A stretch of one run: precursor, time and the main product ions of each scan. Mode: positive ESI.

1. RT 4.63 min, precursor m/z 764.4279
# m/z;Relative
360.193;1.000
263.141;0.526
361.196;0.292
707.399;0.209
183.150;0.168
707.897;0.163
211.146;0.161
308.196;0.119
264.139;0.091
382.176;0.069
708.394;0.055
527.798;0.052
229.157;0.044

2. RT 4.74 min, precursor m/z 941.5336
# m/z;Relative
292.129;1.000
421.172;0.718
136.077;0.352
441.307;0.302
181.097;0.272
211.147;0.245
422.172;0.219
197.133;0.200
293.129;0.194
169.133;0.185
231.172;0.160
275.102;0.154
183.150;0.140
615.869;0.126
617.302;0.120
258.107;0.118
324.231;0.118
310.218;0.100

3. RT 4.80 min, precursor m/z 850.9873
# m/z;Relative
437.203;1.000
409.208;0.594
231.172;0.558
338.135;0.555
169.135;0.542
211.145;0.377
441.307;0.328
550.286;0.294
183.150;0.270
438.204;0.218
324.229;0.178
410.214;0.168
197.128;0.159
607.305;0.136
615.872;0.115
339.138;0.115
461.267;0.112
517.811;0.110

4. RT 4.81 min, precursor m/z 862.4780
# m/z;Relative
437.202;1.000
169.134;0.934
338.135;0.724
231.173;0.640
409.209;0.591
211.146;0.428
183.150;0.350
500.291;0.292
441.306;0.285
438.204;0.272
649.814;0.265
754.888;0.243
755.388;0.243
550.286;0.236
197.129;0.223
812.453;0.214
324.228;0.205
339.137;0.200

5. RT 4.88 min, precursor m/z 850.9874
# m/z;Relative
437.203;1.000
338.135;0.604
409.209;0.580
231.171;0.523
169.134;0.490
441.306;0.332
211.146;0.305
550.285;0.258
183.150;0.232
438.205;0.223
324.229;0.209
410.214;0.163
607.310;0.135
197.130;0.119
510.802;0.119
461.271;0.116
339.141;0.104
310.212;0.101

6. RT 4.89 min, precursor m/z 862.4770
# m/z;Relative
862.490;1.000
437.206;0.404
338.135;0.278
169.135;0.244
231.171;0.244
409.204;0.227
441.306;0.148
183.151;0.127
197.128;0.126
438.201;0.120
410.213;0.113
550.287;0.110
339.140;0.109
211.143;0.100
631.341;0.100
812.951;0.099
442.305;0.094
741.940;0.092

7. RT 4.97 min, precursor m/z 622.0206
# m/z;Relative
622.030;1.000
540.005;0.203
477.989;0.065
393.972;0.052
558.015;0.051
455.987;0.043
413.977;0.035
475.991;0.030
415.971;0.029
331.955;0.025
269.939;0.024
289.947;0.021
311.949;0.017
291.942;0.017
247.934;0.016
478.986;0.016
352.942;0.016
541.003;0.015

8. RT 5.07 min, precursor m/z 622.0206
# m/z;Relative
540.006;1.000
477.987;0.345
558.014;0.299
475.992;0.263
393.971;0.240
413.982;0.180
455.987;0.171
415.973;0.159
331.953;0.145
289.946;0.134
541.006;0.123
269.938;0.123
351.969;0.108
290.928;0.079
309.949;0.076
329.968;0.076
311.952;0.074
245.943;0.072

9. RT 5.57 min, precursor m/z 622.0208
# m/z;Relative
622.029;1.000
540.007;0.152
477.989;0.079
393.969;0.060
558.015;0.055
475.993;0.045
415.974;0.032
413.977;0.027
455.989;0.026
331.957;0.026
351.961;0.023
289.945;0.022
541.005;0.017
290.928;0.015
332.942;0.014
329.956;0.013
353.954;0.013
245.939;0.013

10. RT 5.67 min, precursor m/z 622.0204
# m/z;Relative
622.029;1.000
540.005;0.156
477.988;0.064
558.015;0.047
475.991;0.041
455.986;0.040
393.972;0.038
413.975;0.038
415.970;0.033
541.008;0.026
333.953;0.020
331.959;0.019
478.982;0.019
351.965;0.018
290.927;0.013
291.939;0.012
349.965;0.012
373.959;0.011

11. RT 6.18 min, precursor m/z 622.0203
# m/z;Relative
622.029;1.000
540.008;0.167
477.988;0.064
475.991;0.052
393.971;0.052
558.014;0.041
331.955;0.033
415.977;0.031
413.978;0.026
351.964;0.025
455.984;0.023
289.946;0.023
541.011;0.019
457.986;0.019
274.938;0.015
333.953;0.014
125.994;0.014
248.923;0.014

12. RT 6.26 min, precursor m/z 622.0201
# m/z;Relative
622.029;1.000
540.006;0.194
477.988;0.064
558.013;0.051
393.970;0.037
475.992;0.036
331.956;0.031
415.975;0.029
289.943;0.028
455.989;0.028
413.979;0.025
541.008;0.021
351.963;0.017
125.993;0.016
352.948;0.013
395.967;0.013
391.974;0.012
247.931;0.012

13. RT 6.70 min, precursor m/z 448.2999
# m/z;Relative
402.298;1.000
234.113;0.512
403.303;0.307
216.103;0.156
262.107;0.142
135.070;0.093
280.118;0.078
107.050;0.072
235.113;0.069
188.108;0.066
136.074;0.046
263.114;0.036

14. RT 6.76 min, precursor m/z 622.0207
# m/z;Relative
622.029;1.000
540.007;0.181
477.990;0.064
558.021;0.046
475.993;0.042
393.968;0.041
455.986;0.039
331.957;0.032
415.968;0.029
289.946;0.025
413.976;0.023
541.008;0.020
457.980;0.018
351.964;0.018
269.937;0.016
311.949;0.014
373.966;0.013
267.943;0.013

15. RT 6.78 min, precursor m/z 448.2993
# m/z;Relative
402.300;1.000
234.114;0.448
403.306;0.344
216.104;0.190
448.301;0.162
262.106;0.158
135.069;0.099
235.119;0.091
107.050;0.086
404.302;0.078
280.122;0.044

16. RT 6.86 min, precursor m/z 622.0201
# m/z;Relative
540.006;1.000
477.990;0.512
558.016;0.352
475.993;0.261
455.983;0.241
413.975;0.223
331.954;0.218
393.971;0.217
289.945;0.188
415.968;0.182
541.005;0.144
351.961;0.127
353.956;0.112
274.935;0.106
269.941;0.100
287.945;0.093
247.933;0.085
478.985;0.080

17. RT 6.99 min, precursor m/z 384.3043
# m/z;Relative
338.307;1.000
170.117;0.290
223.076;0.255
339.310;0.162
152.107;0.160
124.112;0.106
251.073;0.101
198.115;0.099
195.081;0.076
171.123;0.033
216.123;0.033
205.075;0.029
98.060;0.028
340.316;0.028
167.090;0.026
233.061;0.026
224.080;0.021
177.070;0.020

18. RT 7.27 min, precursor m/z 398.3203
# m/z;Relative
352.322;1.000
184.134;0.517
353.324;0.209
138.128;0.114
212.131;0.085
185.136;0.056
98.060;0.050
144.065;0.040
354.324;0.033
230.141;0.032
166.124;0.032
284.260;0.023

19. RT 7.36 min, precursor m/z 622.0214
# m/z;Relative
622.029;1.000
540.008;0.132
477.987;0.091
558.014;0.047
455.986;0.036
393.971;0.033
475.992;0.033
289.949;0.026
413.976;0.025
331.960;0.025
415.976;0.022
269.941;0.021
287.949;0.021
245.935;0.020
329.961;0.020
353.953;0.020
351.962;0.018
274.931;0.016

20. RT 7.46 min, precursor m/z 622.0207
# m/z;Relative
622.029;1.000
540.004;0.203
477.988;0.091
558.016;0.062
393.973;0.054
455.990;0.037
475.994;0.035
413.984;0.030
331.954;0.028
289.938;0.023
541.003;0.021
269.938;0.019
415.969;0.019
351.964;0.017
478.984;0.016
373.964;0.015
457.972;0.013
333.951;0.012

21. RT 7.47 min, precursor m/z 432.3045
# m/z;Relative
386.306;1.000
218.119;0.418
387.309;0.266
200.108;0.162
172.114;0.152
432.311;0.123
246.113;0.071
219.123;0.064
388.312;0.037
120.080;0.024
264.125;0.024
201.108;0.019
173.116;0.019
117.070;0.015
182.096;0.014
91.053;0.013
115.055;0.012
247.117;0.012

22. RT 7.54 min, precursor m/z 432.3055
# m/z;Relative
386.306;1.000
218.119;0.404
387.309;0.310
172.113;0.161
200.107;0.129
432.310;0.107
219.124;0.086
246.115;0.075
388.313;0.034
264.125;0.032
182.096;0.028
201.109;0.023
173.116;0.022
98.060;0.013
120.081;0.012
247.115;0.011
284.262;0.011
119.073;0.011

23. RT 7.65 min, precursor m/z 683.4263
# m/z;Relative
683.434;1.000
597.320;0.020

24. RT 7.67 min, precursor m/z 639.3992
# m/z;Relative
639.407;1.000
553.297;0.020
186.083;0.019

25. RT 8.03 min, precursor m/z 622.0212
# m/z;Relative
622.030;1.000
540.006;0.170
477.986;0.062
393.969;0.049
475.996;0.041
558.012;0.040
331.955;0.039
455.986;0.036
413.976;0.034
351.962;0.024
415.976;0.023
289.951;0.019
541.013;0.015
269.941;0.015
411.986;0.012
290.928;0.012
559.010;0.012
352.947;0.012

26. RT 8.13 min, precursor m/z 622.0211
# m/z;Relative
622.029;1.000
540.007;0.168
477.988;0.070
558.016;0.062
393.971;0.060
413.977;0.041
455.986;0.041
475.989;0.037
331.953;0.026
415.972;0.025
269.938;0.024
541.007;0.023
125.992;0.022
619.437;0.020
351.961;0.018
289.943;0.017
287.946;0.015
391.977;0.015

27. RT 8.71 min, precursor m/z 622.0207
# m/z;Relative
622.029;1.000
540.009;0.174
477.985;0.075
558.017;0.059
393.972;0.045
475.995;0.043
331.952;0.033
541.009;0.029
415.973;0.025
455.984;0.025
287.952;0.023
413.973;0.020
290.930;0.019
351.956;0.018
289.948;0.018
311.951;0.016
247.938;0.015
333.952;0.015

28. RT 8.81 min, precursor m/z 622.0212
# m/z;Relative
622.028;1.000
540.007;0.157
477.985;0.068
475.993;0.055
558.017;0.048
393.969;0.033
413.978;0.033
331.957;0.030
455.990;0.026
541.004;0.025
351.964;0.023
289.949;0.023
274.937;0.021
290.931;0.018
415.975;0.018
287.953;0.016
245.939;0.015
269.939;0.014

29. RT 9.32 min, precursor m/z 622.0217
# m/z;Relative
622.030;1.000
540.008;0.165
477.989;0.068
558.013;0.058
393.974;0.039
415.969;0.038
475.991;0.038
413.974;0.037
331.956;0.031
290.932;0.030
455.983;0.030
267.935;0.029
247.930;0.024
457.981;0.021
291.938;0.020
541.007;0.017

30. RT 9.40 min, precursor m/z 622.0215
# m/z;Relative
622.028;1.000
540.006;0.167
558.019;0.053
477.986;0.051
393.970;0.044
475.998;0.043
413.974;0.042
455.989;0.038
415.976;0.032
289.948;0.022
331.955;0.020
351.963;0.020
541.006;0.019
269.936;0.019
287.948;0.018
291.939;0.016
267.941;0.015
329.963;0.015

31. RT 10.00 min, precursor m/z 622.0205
# m/z;Relative
622.028;1.000
540.002;0.148
393.971;0.056
477.990;0.051
413.977;0.043
558.015;0.039
475.991;0.026
415.972;0.024
289.937;0.022
455.989;0.022
331.953;0.021
541.008;0.021
204.977;0.020
351.961;0.019
292.921;0.015
288.937;0.014
291.939;0.012

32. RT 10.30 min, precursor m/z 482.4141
# m/z;Relative
436.414;1.000
482.420;0.487
437.418;0.264
184.133;0.212
138.127;0.095
230.142;0.084
212.130;0.080
438.419;0.078
156.066;0.068
166.122;0.062
368.360;0.054
128.070;0.049

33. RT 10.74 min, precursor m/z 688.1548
# m/z;Relative
355.069;1.000
359.029;0.900
223.065;0.551
285.010;0.538
299.063;0.466
225.045;0.453
341.018;0.397
360.028;0.396
356.070;0.373
357.068;0.293
281.051;0.239
361.029;0.227
267.002;0.186
300.061;0.152
207.032;0.143
286.013;0.139
342.020;0.136
224.066;0.129

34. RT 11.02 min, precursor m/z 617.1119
# m/z;Relative
617.117;1.000
299.063;0.236
301.060;0.215
225.049;0.163
223.063;0.147
300.064;0.134
357.069;0.129
356.070;0.077
355.072;0.075
283.048;0.073
281.050;0.070
224.062;0.067
226.047;0.067
282.050;0.067
227.041;0.065
302.065;0.044
287.009;0.039

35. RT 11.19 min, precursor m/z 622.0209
# m/z;Relative
622.030;1.000
540.003;0.155
477.988;0.072
455.981;0.060
558.014;0.050
393.969;0.043
289.944;0.038
415.968;0.036
475.986;0.034

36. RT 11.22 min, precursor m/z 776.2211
# m/z;Relative
355.070;1.000
299.062;0.492
359.029;0.446
356.071;0.373
285.010;0.293
223.066;0.278
281.052;0.210
357.069;0.179
341.018;0.158
225.046;0.156
371.102;0.140
429.087;0.127
360.028;0.118
267.001;0.116
300.065;0.112
301.061;0.067
372.102;0.065
297.083;0.065

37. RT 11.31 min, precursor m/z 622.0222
# m/z;Relative
622.029;1.000
335.223;0.244
540.007;0.200
385.206;0.117
477.987;0.086
475.992;0.081
227.198;0.052
558.022;0.052
331.952;0.043

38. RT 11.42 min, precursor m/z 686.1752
# m/z;Relative
355.071;1.000
299.062;0.856
223.065;0.583
225.045;0.520
281.053;0.386
356.071;0.362
285.012;0.335
300.064;0.286
359.029;0.216
357.069;0.177
224.068;0.134
301.062;0.133
267.000;0.126
429.089;0.114
207.034;0.093
297.081;0.087
341.017;0.078
282.053;0.072

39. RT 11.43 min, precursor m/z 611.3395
# m/z;Relative
313.181;1.000
553.389;0.274
314.184;0.114
554.396;0.090
263.197;0.053
555.400;0.047

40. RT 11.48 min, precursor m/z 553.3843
# m/z;Relative
313.182;1.000
314.185;0.179
553.391;0.111
315.182;0.049
551.375;0.045
263.200;0.044
312.173;0.016

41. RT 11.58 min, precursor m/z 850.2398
# m/z;Relative
355.070;1.000
299.062;0.362
356.072;0.345
359.029;0.322
285.009;0.217
223.064;0.207
371.102;0.196
357.069;0.188
429.088;0.164
281.053;0.150
341.017;0.147
360.031;0.128
300.064;0.112
267.002;0.094
225.046;0.088
430.092;0.075
372.100;0.061
342.016;0.060

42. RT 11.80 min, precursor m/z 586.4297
# m/z;Relative
474.313;1.000
418.250;0.389
530.377;0.351
475.316;0.263
362.188;0.156
419.252;0.115
306.123;0.099
531.378;0.092
476.324;0.071
532.378;0.040
324.213;0.036
363.192;0.032
282.159;0.031

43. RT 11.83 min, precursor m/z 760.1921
# m/z;Relative
355.070;1.000
299.063;0.579
223.065;0.479
225.045;0.346
285.010;0.344
356.072;0.334
281.053;0.285
300.065;0.210
359.031;0.171
357.072;0.168
224.064;0.126
371.102;0.121
429.085;0.109
301.064;0.095
267.002;0.091
341.017;0.087
286.011;0.080
226.044;0.078

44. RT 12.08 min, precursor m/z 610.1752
# m/z;Relative
355.070;1.000
285.010;0.562
299.062;0.473
239.098;0.372
356.071;0.282
281.054;0.220
221.085;0.215
357.068;0.174
418.998;0.166
149.046;0.166
267.001;0.158
400.983;0.122
300.067;0.118
286.013;0.115
344.976;0.113
167.056;0.106
415.042;0.101
287.009;0.092

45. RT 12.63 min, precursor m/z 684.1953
# m/z;Relative
359.029;1.000
355.070;0.485
239.096;0.450
225.045;0.418
341.017;0.400
360.031;0.309
429.088;0.295
299.063;0.269
221.084;0.217
356.073;0.200
149.046;0.187
285.012;0.170
342.019;0.165
361.028;0.163
147.065;0.114
167.059;0.114
418.996;0.112
240.097;0.106

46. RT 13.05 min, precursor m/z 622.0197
# m/z;Relative
540.006;1.000
477.989;0.326
393.969;0.319
558.019;0.288
413.977;0.270
331.956;0.241
475.993;0.223
455.987;0.216
351.962;0.162
289.948;0.141
287.947;0.124
373.957;0.117
415.978;0.112
269.939;0.112
290.931;0.108
541.009;0.097
125.994;0.097
248.922;0.086

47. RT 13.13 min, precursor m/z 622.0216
# m/z;Relative
622.029;1.000
540.008;0.159
558.017;0.059
477.984;0.058
393.969;0.044
475.988;0.041
455.985;0.034
413.982;0.031
331.953;0.030
541.007;0.027
415.973;0.022
291.938;0.021
351.959;0.018

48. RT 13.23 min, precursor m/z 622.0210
# m/z;Relative
622.029;1.000
540.007;0.172
477.991;0.070
558.022;0.062
475.990;0.051
393.972;0.044
351.955;0.036
331.958;0.032
415.972;0.032
413.979;0.030
455.990;0.025
287.952;0.021
245.938;0.019
353.956;0.018

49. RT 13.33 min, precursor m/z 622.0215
# m/z;Relative
622.029;1.000
540.006;0.141
477.987;0.064
558.015;0.052
393.969;0.047
475.992;0.044
455.989;0.040
413.978;0.031
331.952;0.030
415.975;0.025
351.963;0.020
541.008;0.020
289.950;0.019
311.951;0.017
478.984;0.013
290.930;0.013
395.965;0.012
353.954;0.012

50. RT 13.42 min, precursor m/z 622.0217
# m/z;Relative
622.028;1.000
540.007;0.147
477.984;0.057
475.994;0.051
393.971;0.046
558.017;0.045
455.984;0.033
413.977;0.028
331.954;0.027
289.943;0.026
457.981;0.020
415.974;0.020
351.956;0.018
541.005;0.016
287.949;0.016
290.927;0.015
125.991;0.015
269.938;0.014

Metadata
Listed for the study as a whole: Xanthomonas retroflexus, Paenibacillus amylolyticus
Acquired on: microTOF LC
Time: 48 h
Medium: 50% tryptic soy agar
Extract: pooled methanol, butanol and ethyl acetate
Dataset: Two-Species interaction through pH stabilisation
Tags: Metabolomics, Bacteria
Accession: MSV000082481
